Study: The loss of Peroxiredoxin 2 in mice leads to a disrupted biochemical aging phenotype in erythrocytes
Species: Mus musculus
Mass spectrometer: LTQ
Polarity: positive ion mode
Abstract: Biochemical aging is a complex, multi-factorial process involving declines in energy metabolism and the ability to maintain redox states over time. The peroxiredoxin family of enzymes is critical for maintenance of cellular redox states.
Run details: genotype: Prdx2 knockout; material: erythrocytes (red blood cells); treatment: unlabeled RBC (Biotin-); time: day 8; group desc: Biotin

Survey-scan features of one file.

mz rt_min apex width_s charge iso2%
381.4 5.29 4.2e4 3 - -
788.4 5.29 4.1e4 2 - -
327.3 5.29 4.0e4 5 - -
851.7 5.29 4.0e4 3 - -
453.6 5.29 3.9e4 3 - -
712.0 5.29 3.7e4 3 - -
718.2 5.29 3.6e4 3 - -
742.8 5.29 3.3e4 2 - -
334.2 5.29 3.1e4 2 - -
828.6 5.29 3.0e4 8 - -
874.3 5.29 2.8e4 4 - -
888.0 5.29 2.7e4 4 - -
780.5 5.29 2.7e4 8 - -
801.8 5.29 2.6e4 2 - -
296.1 5.29 2.3e4 6 - -
594.2 5.29 1.6e4 3 - -
556.4 5.29 1.6e4 5 - -
530.1 5.29 1.4e4 3 - -
514.4 5.29 1.3e4 3 - -
720.0 5.30 5.1e4 1 - -
723.0 5.30 4.0e4 3 - -
437.6 5.30 3.1e4 6 - -
519.5 5.30 2.5e4 6 - -
294.2 5.30 2.5e4 7 - -
795.5 5.30 2.4e4 3 - -
827.6 5.30 2.1e4 5 - -
660.6 5.30 2.0e4 6 - -
614.2 5.30 1.5e4 4 - -
880.7 5.30 1.5e4 4 - -
504.3 5.30 1.2e4 4 - -
848.9 5.30 1.1e4 4 - -
305.3 5.31 6.2e4 2 - -
723.7 5.31 4.4e4 2 1 -
432.2 5.31 4.2e4 5 - -
722.5 5.31 3.4e4 3 - -
285.3 5.31 3.3e4 6 - -
688.4 5.31 3.1e4 3 - -
875.7 5.31 2.9e4 2 - -
824.8 5.31 2.6e4 6 - -
618.2 5.31 2.3e4 5 - -
